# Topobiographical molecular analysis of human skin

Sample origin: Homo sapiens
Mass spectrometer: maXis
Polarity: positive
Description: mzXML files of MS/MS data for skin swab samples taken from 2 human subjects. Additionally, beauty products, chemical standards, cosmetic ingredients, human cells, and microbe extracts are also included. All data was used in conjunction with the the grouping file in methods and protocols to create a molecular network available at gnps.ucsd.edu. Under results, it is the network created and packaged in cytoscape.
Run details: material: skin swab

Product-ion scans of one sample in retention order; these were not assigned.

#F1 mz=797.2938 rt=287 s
# Peak m/z,Relative
143.088,57
239.124,65
365.135,999
366.136,205
367.149,62
403.123,62
425.091,133
440.109,62
455.128,609
456.134,127
526.425,70
564.064,70
681.397,68
713.077,62

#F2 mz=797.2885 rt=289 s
# Peak m/z,Relative
131.084,82
273.174,88
365.135,999
366.139,97
367.117,85
368.789,110
425.087,94
433.151,116
455.128,449
456.134,185
457.130,101
466.778,82
488.797,88
640.658,88

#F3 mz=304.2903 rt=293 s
# Peak m/z,Relative
114.062,395
116.056,416
178.928,416
191.104,395
211.072,520
223.184,437
228.103,416
242.245,395
251.199,520
256.262,999
257.268,749
279.101,458
283.188,541
298.158,500

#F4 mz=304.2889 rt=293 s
# Peak m/z,Relative
113.059,837
117.067,709
119.083,709
130.069,741
161.147,709
161.898,806
191.107,902
199.112,677
211.098,837
230.258,999
234.109,677
254.153,902
256.268,902
269.206,741

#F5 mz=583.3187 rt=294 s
# Peak m/z,Relative
97.065,468
127.111,553
166.092,531
177.111,531
211.083,489
226.075,531
227.056,468
227.126,468
261.103,680
374.222,638
395.011,531
414.695,531
580.361,553
581.333,999

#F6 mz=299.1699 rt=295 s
# Peak m/z,Relative
101.000,67
103.056,59
103.869,56
107.049,999
121.070,56
133.065,146
151.151,59
189.119,92
207.138,64
234.230,98
254.241,62
257.245,182
258.251,64
265.944,56

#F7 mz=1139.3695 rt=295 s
# Peak m/z,Relative
199.151,46
331.192,49
339.121,49
365.062,344
367.073,74
380.085,193
395.110,999
396.109,193
397.116,56
413.109,46
474.455,46
719.254,49
767.231,355
768.240,100

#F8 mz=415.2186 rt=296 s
# Peak m/z,Relative
117.072,81
119.085,999
120.089,111
133.090,81
135.079,216
177.091,72
210.962,123
285.129,219
304.182,78
335.224,87
351.114,153
369.125,150
387.137,177
406.164,87

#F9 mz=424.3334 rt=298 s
# Peak m/z,Relative
115.073,308
147.116,321
157.124,530
158.128,284
175.128,284
209.760,284
215.163,271
233.081,271
233.174,271
269.062,271
278.918,296
343.078,308
347.170,284
407.305,999

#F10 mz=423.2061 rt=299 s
# Peak m/z,Relative
99.081,58
109.102,37
122.063,40
133.065,41
149.057,35
157.123,151
171.139,56
233.110,43
234.188,37
273.102,37
407.298,91
420.250,48
421.232,38
423.200,999

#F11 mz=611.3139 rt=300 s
# Peak m/z,Relative
122.069,749
132.115,774
211.092,749
213.111,624
225.098,649
227.128,624
228.131,649
233.173,749
236.090,649
267.164,824
375.212,624
437.227,624
577.389,999
609.334,874

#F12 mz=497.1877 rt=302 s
# Peak m/z,Relative
112.086,617
139.008,646
168.139,617
171.142,617
229.110,823
256.163,705
261.108,646
268.111,676
319.211,823
368.202,646
381.099,764
383.261,676
459.317,735
495.292,999

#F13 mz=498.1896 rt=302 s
# Peak m/z,Relative
102.066,999
155.070,631
167.104,552
190.137,657
240.062,578
245.135,552
262.119,684
273.171,657
318.182,631
328.139,552
330.086,552
381.085,841
429.678,578
470.251,631

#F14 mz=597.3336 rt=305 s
# Peak m/z,Relative
97.101,223
156.119,214
163.077,294
211.092,348
283.138,294
321.143,321
357.237,267
401.193,223
437.212,285
500.119,232
558.211,223
559.335,446
586.009,232
595.343,999

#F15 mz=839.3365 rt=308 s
# Peak m/z,Relative
131.082,44
169.102,42
205.098,51
268.263,58
332.083,46
356.182,44
422.267,53
423.221,48
437.192,999
438.199,324
439.200,58
465.169,44
639.334,42
836.378,44

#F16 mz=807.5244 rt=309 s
# Peak m/z,Relative
268.263,190
290.244,76
335.303,135
390.301,42
393.309,999
394.313,208
395.313,42
438.194,59

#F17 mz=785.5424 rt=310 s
# Peak m/z,Relative
268.264,766
269.268,162
371.328,999
372.331,163

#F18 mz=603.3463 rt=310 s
# Peak m/z,Relative
97.102,89
125.098,138
171.103,85
227.128,618
228.129,121
397.221,195
398.223,192
415.233,999
416.234,170
549.306,83
567.316,337
568.321,106
585.326,411
586.330,179

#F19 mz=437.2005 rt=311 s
# Peak m/z,Relative
108.093,428
120.087,412
121.039,365
138.093,428
156.084,396
191.104,333
211.092,428
229.020,365
253.121,333
266.077,349
322.163,349
394.174,333
415.189,380
435.285,999

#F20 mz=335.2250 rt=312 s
# Peak m/z,Relative
100.113,449
105.029,408
107.071,449
149.060,347
195.101,408
275.136,408
291.071,591
304.141,387
315.143,387
333.164,632
333.206,999

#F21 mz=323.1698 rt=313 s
# Peak m/z,Relative
105.070,412
107.050,473
133.065,317
147.081,265
151.076,999
161.060,279
176.083,814
177.090,502
178.094,270
185.098,260
281.116,317
291.135,298
321.109,909
321.204,364

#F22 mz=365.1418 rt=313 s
# Peak m/z,Relative
105.074,66
181.118,59
232.078,69
243.099,69
275.205,97
276.204,69
293.208,66
327.235,62
331.272,78
344.217,59
348.249,59
361.212,62
363.166,62
365.136,999

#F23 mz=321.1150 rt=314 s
# Peak m/z,Relative
107.050,460
115.052,480
131.050,440
133.064,719
151.075,659
169.022,460
176.080,999
185.096,619
191.106,480
202.117,440
243.092,460
261.119,519
284.148,460
297.074,460

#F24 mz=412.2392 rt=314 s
# Peak m/z,Relative
105.037,65
105.072,62
107.089,101
109.069,68
115.054,60
119.086,999
120.092,101
135.081,182
177.091,232
178.095,94
251.040,62
265.027,65
273.170,60
409.209,70

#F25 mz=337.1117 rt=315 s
# Peak m/z,Relative
147.085,247
165.131,247
171.114,247
195.176,285
218.002,247
223.066,259
234.151,324
314.039,273
319.220,182
323.080,273
326.667,259
335.218,999

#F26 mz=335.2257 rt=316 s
# Peak m/z,Relative
135.077,243
151.061,269
170.148,256
217.082,256
217.123,294
221.196,243
233.042,243
243.106,358
249.057,269
251.129,256
251.151,269
290.098,256
303.178,333
333.206,999

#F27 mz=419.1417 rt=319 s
# Peak m/z,Relative
149.024,121
165.056,124
177.053,90
194.020,94
197.008,134
216.075,114
303.053,178
315.051,141
331.040,111
356.054,107
389.100,121
404.099,104
417.210,114
419.136,999

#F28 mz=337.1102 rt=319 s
# Peak m/z,Relative
105.070,62
150.973,51
167.143,62
177.982,49
219.140,49
239.238,49
260.098,49
284.128,51
291.196,54
319.300,57
335.179,41
335.220,268
337.106,999

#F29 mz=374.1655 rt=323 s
# Peak m/z,Relative
105.034,190
106.037,79
149.060,999
150.063,114
337.105,50

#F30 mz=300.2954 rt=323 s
# Peak m/z,Relative
105.031,899
115.990,666
141.067,732
149.064,933
163.114,699
165.167,633
167.076,832
200.043,699
213.122,666
219.051,999
220.203,832
257.248,899
259.944,666
261.083,633

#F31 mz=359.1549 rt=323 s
# Peak m/z,Relative
105.034,454
106.038,42
133.086,45
149.060,999
150.063,89
163.074,311
164.078,71
173.117,42
197.011,58
207.133,49
275.198,53
305.216,58
315.238,45
343.248,60

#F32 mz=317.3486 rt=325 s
# Peak m/z,Relative
105.034,148
149.060,999
150.064,144
245.224,67

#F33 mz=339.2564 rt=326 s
# Peak m/z,Relative
337.105,999
339.251,272

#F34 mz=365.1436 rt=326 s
# Peak m/z,Relative
109.067,612
137.137,612
139.114,677
164.083,612
171.141,548
187.147,612
215.141,741
248.110,773
248.166,580
279.223,741
290.186,645
322.666,741
325.157,612
363.212,999

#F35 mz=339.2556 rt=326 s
# Peak m/z,Relative
337.105,999

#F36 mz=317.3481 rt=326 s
# Peak m/z,Relative
105.034,330
121.105,57
127.073,96
149.059,999
150.063,197
155.105,85
161.132,73
173.117,57
179.142,82
197.106,57
235.095,64
245.223,60
259.099,62
281.246,94

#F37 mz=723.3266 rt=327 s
# Peak m/z,Relative
285.181,50
337.105,999
338.107,207
339.112,48
339.248,83
340.252,44
345.207,46
409.196,132
645.311,117
646.324,46

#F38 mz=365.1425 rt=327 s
# Peak m/z,Relative
105.031,869
109.104,999
149.100,912
157.039,999
161.099,869
163.083,955
173.094,869
175.116,869
254.080,955
280.144,955
317.193,912
324.163,869
331.257,955
363.222,955

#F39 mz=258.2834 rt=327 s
# Peak m/z,Relative
107.050,415
114.062,434
123.119,565
125.097,754
126.100,622
147.123,528
150.141,434
163.076,999
167.068,547
220.209,471
221.202,471
240.235,471
240.266,490
256.262,735

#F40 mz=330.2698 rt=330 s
# Peak m/z,Relative
95.050,64
95.087,56
105.034,331
106.037,99
111.983,67
123.122,61
141.123,56
149.060,999
150.063,125
189.127,59
207.169,61
277.220,64
294.210,64
295.230,102

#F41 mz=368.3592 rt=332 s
# Peak m/z,Relative
101.076,157
118.085,178
130.052,157
167.104,186
235.095,171
246.044,171
249.072,228
288.140,200
305.254,164
311.123,350
315.241,164
350.278,157
366.138,999
366.263,414

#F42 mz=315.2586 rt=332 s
# Peak m/z,Relative
105.033,208
106.037,123
119.085,91
127.114,98
141.128,88
149.059,999
151.117,91
153.130,91
156.144,88
169.124,91
173.130,91
241.188,113
261.222,106
279.232,246

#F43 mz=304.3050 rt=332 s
# Peak m/z,Relative
91.052,253
105.069,253
132.083,280
135.084,333
199.167,227
203.104,333
212.239,999
213.191,253
219.140,320
232.105,320
249.110,346
266.074,307
285.205,267
285.282,253

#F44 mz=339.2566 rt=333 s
# Peak m/z,Relative
143.107,47
170.086,68
178.168,54
241.191,44
257.176,47
266.904,44
269.199,49
275.119,47
279.195,84
280.201,51
323.117,44
337.105,999
337.231,261

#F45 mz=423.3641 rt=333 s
# Peak m/z,Relative
109.101,49
167.104,51
177.166,49
199.174,56
217.155,51
241.160,49
261.145,49
274.124,54
320.294,999
321.296,154
341.144,59
343.120,56
363.304,49
423.358,135

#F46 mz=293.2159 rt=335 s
# Peak m/z,Relative
100.081,202
109.102,193
147.116,184
151.113,999
159.121,254
171.143,193
173.133,210
177.126,447
187.142,184
191.139,228
223.134,210
274.078,210
277.214,237
291.197,280

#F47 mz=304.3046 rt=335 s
# Peak m/z,Relative
91.054,56
113.060,65
204.089,59
212.237,53
215.132,62
232.129,71
271.104,68
285.118,62
287.298,59
304.301,999

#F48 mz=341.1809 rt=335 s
# Peak m/z,Relative
105.035,105
107.049,146
115.055,138
128.061,108
135.080,161
145.065,113
158.073,110
163.074,205
173.094,156
191.107,999
192.113,156
223.107,100
325.144,177
341.176,133

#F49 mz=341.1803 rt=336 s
# Peak m/z,Relative
105.033,78
105.071,86
107.050,107
117.072,74
133.065,325
135.081,116
147.078,81
161.097,55
163.075,325
164.074,53
173.096,207
191.108,999
192.111,116
325.144,181

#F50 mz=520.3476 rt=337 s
# Peak m/z,Relative
104.107,999
105.033,577
109.065,250
124.083,269
125.001,442
125.100,269
157.124,404
162.075,288
163.076,894
164.085,634
184.072,807
207.110,269
269.186,269
408.230,279

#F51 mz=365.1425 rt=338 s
# Peak m/z,Relative
114.058,258
115.975,269
130.067,236
133.086,314
164.073,247
189.997,359
209.117,258
243.097,617
263.124,247
274.879,258
276.113,281
313.252,258
354.180,247
363.155,999

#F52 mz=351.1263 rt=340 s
# Peak m/z,Relative
107.087,531
123.044,574
151.110,552
157.005,467
175.145,552
229.086,510
261.177,467
277.211,999
279.160,446
292.001,467
298.103,467
300.680,467
308.256,552
335.294,467

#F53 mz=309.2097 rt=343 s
# Peak m/z,Relative
95.090,80
107.967,74
123.047,116
126.138,74
145.066,74
145.102,74
170.024,80
193.123,999
194.125,193
223.132,77
291.199,190
293.212,199
294.215,113
307.260,77

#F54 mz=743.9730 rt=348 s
# Peak m/z,Relative
133.085,266
227.201,999
228.200,225
397.219,137
399.242,212
426.252,117
607.342,129
658.381,200
702.399,158
707.435,150
735.440,154
741.479,575
741.978,296
742.393,117

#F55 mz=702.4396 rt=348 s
# Peak m/z,Relative
151.078,98
190.118,98
197.094,123
227.202,999
228.209,136
359.223,98
365.137,179
385.268,153
576.387,111
582.304,102
691.914,191
699.395,242
699.927,344
700.431,196

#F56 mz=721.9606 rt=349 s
# Peak m/z,Relative
227.200,999
228.204,215
243.122,115
245.141,103
368.747,175
441.303,100
589.339,107
656.984,96
704.941,96
711.438,207
713.433,183
713.925,203
719.489,96
719.980,131

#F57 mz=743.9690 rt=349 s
# Peak m/z,Relative
213.114,98
227.127,94
227.200,999
228.201,165
261.139,109
309.182,94
315.125,90
415.234,124
617.259,98
725.444,158
735.446,188
741.377,94
741.473,368
741.985,180

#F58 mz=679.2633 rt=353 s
# Peak m/z,Relative
254.143,57
317.185,70
335.194,117
337.105,999
337.199,66
338.110,234
365.137,847
366.140,174
444.098,80
481.253,53
573.991,51
664.405,53
677.349,59
677.413,60

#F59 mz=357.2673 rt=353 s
# Peak m/z,Relative
105.034,290
163.077,999

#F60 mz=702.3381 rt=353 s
# Peak m/z,Relative
105.033,83
163.076,286
343.153,125
365.137,999

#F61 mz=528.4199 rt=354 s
# Peak m/z,Relative
105.035,61
133.086,189
177.112,109
185.190,86
229.217,96
239.142,77
265.166,159
273.245,170
354.137,98
362.132,130
371.228,216
511.383,999
512.387,237
513.390,132

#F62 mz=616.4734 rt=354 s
# Peak m/z,Relative
133.086,165
155.100,165
177.113,230
178.099,216
229.218,402
247.021,172
251.157,180
415.250,187
451.270,187
599.438,999
600.436,740
601.432,187
601.475,273
610.924,201

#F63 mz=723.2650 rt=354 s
# Peak m/z,Relative
166.147,91
181.030,79
240.004,83
282.282,83
310.133,87
381.110,999
382.112,537
382.220,111
383.113,170
384.117,103
385.270,818
386.265,130
438.035,87
569.309,83

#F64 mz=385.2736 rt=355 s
# Peak m/z,Relative
102.066,95
128.115,87
138.089,274
146.993,91
196.094,999
197.097,155
203.184,103
221.140,83
224.097,83
264.034,91
324.329,107
383.176,83
383.360,103
383.732,91

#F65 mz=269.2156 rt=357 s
# Peak m/z,Relative
97.064,218
121.101,418
123.116,410
135.118,508
137.132,239
149.131,145
155.144,226
187.151,132
193.162,158
205.195,999
215.180,132
223.206,149
233.191,440
267.154,201

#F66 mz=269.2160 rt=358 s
# Peak m/z,Relative
93.071,92
95.087,92
107.086,205
109.102,141
121.102,355
123.121,159
135.117,337
149.133,189
163.148,92
205.196,999
206.198,134
215.181,531
233.188,231
234.193,143

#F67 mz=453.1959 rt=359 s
# Peak m/z,Relative
100.063,648
121.061,999
135.116,567
147.119,540
150.053,540
163.132,540
167.104,540
177.111,675
251.176,567
318.201,621
389.746,729
405.896,648
434.315,594
451.284,567

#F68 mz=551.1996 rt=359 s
# Peak m/z,Relative
105.035,166
133.083,55
135.084,55
149.060,999
150.062,140
163.077,90
193.085,495
194.086,72
247.939,55
341.099,123
462.009,68
501.319,61
527.474,59
549.338,75

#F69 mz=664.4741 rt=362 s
# Peak m/z,Relative
147.082,74
163.076,88
178.142,61
186.088,63
223.134,68
233.189,129
305.067,77
322.232,74
339.235,104
365.138,397
366.144,162
647.433,246
648.441,88
664.464,999

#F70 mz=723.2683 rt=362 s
# Peak m/z,Relative
381.110,999
382.112,286
383.110,93
721.469,110

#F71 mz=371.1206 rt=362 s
# Peak m/z,Relative
105.034,999
121.103,63
133.104,63
148.993,69
150.983,72
163.076,832
164.079,144
191.015,95
206.965,66
234.002,78
295.042,81
310.102,107
339.032,69
368.137,121

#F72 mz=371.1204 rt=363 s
# Peak m/z,Relative
105.034,999
106.037,109
163.076,974
164.079,202
165.021,64
167.007,56
293.031,58
294.037,61
295.053,93
309.094,81
357.043,58
368.152,64
369.124,70
371.116,818

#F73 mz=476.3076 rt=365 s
# Peak m/z,Relative
105.070,92
132.103,92
173.096,146
191.106,999
192.114,238
192.163,105
203.138,96
227.200,96
253.146,105
309.206,573
323.161,192
385.208,96
457.274,142
459.286,146

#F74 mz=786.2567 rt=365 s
# Peak m/z,Relative
105.035,99
179.003,117
191.002,85
317.122,85
319.055,106
340.070,120
343.155,99
365.145,85
444.096,999
445.097,283
462.105,631
463.111,128
784.489,96
786.251,227

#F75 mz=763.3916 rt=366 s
# Peak m/z,Relative
146.983,43
221.056,40
321.144,58
365.135,144
421.233,999
422.238,225

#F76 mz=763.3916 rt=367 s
# Peak m/z,Relative
146.980,41
221.054,66
221.084,43
321.143,71
365.135,277
366.138,50
421.232,999
422.235,220
423.238,61
437.085,63

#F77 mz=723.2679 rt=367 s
# Peak m/z,Relative
381.110,999
382.116,195
383.107,101

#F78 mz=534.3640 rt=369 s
# Peak m/z,Relative
161.094,97
183.173,85
227.201,999
228.202,134
391.190,91
525.842,389
526.355,131
526.840,106
527.206,76
527.342,94
528.317,140
528.832,125
532.364,125
534.357,984

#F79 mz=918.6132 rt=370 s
# Peak m/z,Relative
227.201,847
228.204,145
229.921,83
247.935,122
319.935,68
320.916,83
321.931,164
433.941,116
453.948,120
565.961,246
677.979,278
789.990,408
901.573,84
918.599,999

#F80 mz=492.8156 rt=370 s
# Peak m/z,Relative
133.086,93
227.201,999
228.204,244
282.151,57
331.178,64
393.216,93
429.145,57
481.817,363
482.322,164
482.821,117
484.294,440
484.800,151
490.331,225
490.833,115

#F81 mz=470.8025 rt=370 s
# Peak m/z,Relative
112.050,68
227.202,999
228.206,82
451.284,62
459.806,203
460.306,162
460.807,87
461.312,82
462.236,66
462.282,349
462.728,62
462.783,173
468.317,123
468.819,114

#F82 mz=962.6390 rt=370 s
# Peak m/z,Relative
133.084,157
155.070,157
227.200,999
243.153,150
271.166,143
298.251,186
377.197,236
399.176,550
411.176,150
447.271,178
455.350,157
669.423,164
888.332,150
945.596,228

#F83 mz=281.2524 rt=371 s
# Peak m/z,Relative
107.086,380
109.100,697
133.103,472
161.131,619
179.141,589
189.165,542
193.159,488
197.154,395
221.222,449
237.221,697
245.225,999
263.238,573
264.238,395
279.233,472

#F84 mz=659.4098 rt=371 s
# Peak m/z,Relative
143.105,136
171.140,126
178.136,107
261.138,116
365.135,999
366.143,301
377.206,141
424.231,112
459.222,184
471.256,112
592.379,116
640.440,126
656.408,155
657.432,150

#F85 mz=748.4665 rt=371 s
# Peak m/z,Relative
111.040,431
150.065,470
202.102,451
209.124,431
227.194,627
255.231,451
297.240,999
302.959,451
377.194,685
399.177,960
404.223,490
547.273,685
711.433,607
744.503,529

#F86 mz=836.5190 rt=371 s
# Peak m/z,Relative
175.095,97
218.055,114
229.206,160
331.225,89
405.137,89
471.260,89
578.768,93
593.250,93
635.314,89
646.135,105
677.449,89
832.528,143
833.381,110
836.507,999

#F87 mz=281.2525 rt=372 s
# Peak m/z,Relative
95.086,324
109.100,347
119.084,283
123.119,224
133.101,219
137.095,297
151.150,315
163.146,319
165.126,333
175.148,274
219.209,292
245.225,999
246.230,242
263.236,675

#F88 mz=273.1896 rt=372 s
# Peak m/z,Relative
128.063,360
129.070,194
153.069,223
155.063,211
167.084,188
168.089,251
182.108,331
197.135,411
210.102,200
217.192,308
225.128,994
240.147,223
255.176,999
256.179,280

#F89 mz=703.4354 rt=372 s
# Peak m/z,Relative
112.050,75
148.969,72
163.075,189
177.113,72
218.114,63
335.141,66
365.136,999
366.137,165
377.210,63
388.256,69
547.129,63
554.216,69
625.367,69
682.431,102

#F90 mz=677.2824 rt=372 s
# Peak m/z,Relative
227.199,66
319.197,42
335.137,43
337.106,299
338.108,78
365.136,999
366.140,229
444.710,42
675.423,52

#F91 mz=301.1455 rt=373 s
# Peak m/z,Relative
95.087,71
107.083,65
109.100,65
119.087,68
121.107,61
163.114,95
165.973,65
177.084,68
178.075,68
245.076,148
246.080,71
249.148,65
255.994,71
301.141,999
